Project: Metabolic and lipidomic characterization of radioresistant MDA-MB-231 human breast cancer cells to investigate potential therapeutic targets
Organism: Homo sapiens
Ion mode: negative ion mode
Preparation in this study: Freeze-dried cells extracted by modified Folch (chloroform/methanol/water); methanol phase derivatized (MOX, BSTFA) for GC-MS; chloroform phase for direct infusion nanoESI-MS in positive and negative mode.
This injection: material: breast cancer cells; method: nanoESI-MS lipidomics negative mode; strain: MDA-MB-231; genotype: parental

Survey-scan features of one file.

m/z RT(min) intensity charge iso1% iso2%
887.6 1.83 7.4e3 - - -
595.1 1.83 6.7e3 - - -
565.0 1.84 1.2e4 - - -
584.7 1.84 1.4e4 - - -
566.0 1.84 8.9e3 - - -
562.1 1.84 7.6e3 - - -
561.2 1.85 9.5e3 - - -
747.6 1.85 7.0e3 - - -
785.7 1.85 8.6e3 - - -
835.5 1.85 6.6e3 - - -
566.1 1.86 8.4e3 - - -
885.6 1.86 8.2e3 1 58 -
786.3 1.86 9.4e3 1 72 -
561.0 1.86 8.4e3 - - -
562.4 1.86 7.8e3 - - -
562.0 1.86 8.7e3 - - -
785.9 1.86 1.1e4 - - -
760.3 1.87 7.3e3 - - -
788.0 1.88 7.5e3 - - -
788.5 1.88 9.5e3 - - -
536.0 1.88 7.2e3 - - -
586.5 1.89 6.6e3 - - -
558.9 1.89 7.7e3 - - -
560.6 1.89 6.6e3 - - -
509.1 1.89 6.6e3 - - -
885.6 1.89 9.3e3 1 58 -
788.0 1.89 6.7e3 - - -
564.1 1.89 1.2e4 - - -
786.1 1.89 1.1e4 - - -
747.6 1.89 7.1e3 1 67 -
535.9 1.90 7.0e3 - - -
785.4 1.90 6.7e3 - - -
561.3 1.90 8.6e3 - - -
537.1 1.90 1.6e4 1 42 -
788.4 1.91 9.1e3 - - -
608.7 1.91 7.1e3 - - -
563.2 1.91 2.0e4 - - -
565.1 1.92 1.2e4 - - -
788.4 1.92 1.1e4 1 40 -
565.7 1.92 7.2e3 - - -
509.1 1.92 6.8e3 - - -
887.6 1.92 7.2e3 - - -
535.3 1.93 1.2e4 - - -
565.2 1.93 1.2e4 - - -
537.2 1.94 1.4e4 - - -
536.7 1.94 1.1e4 - - -
584.4 1.94 9.9e3 - - -
586.9 1.94 9.8e3 - - -
566.2 1.94 8.0e3 - - -
594.3 1.94 8.4e3 - - -
760.0 1.94 7.6e3 - - -
561.0 1.94 8.4e3 - - -
785.8 1.95 1.1e4 - - -
563.8 1.96 9.6e3 - - -
561.8 1.96 6.7e3 - - -
565.0 1.96 1.3e4 - - -
534.7 1.96 7.4e3 - - -
536.6 1.97 1.1e4 - - -
535.4 1.97 1.0e4 - - -
788.7 1.98 8.1e3 1 67 -
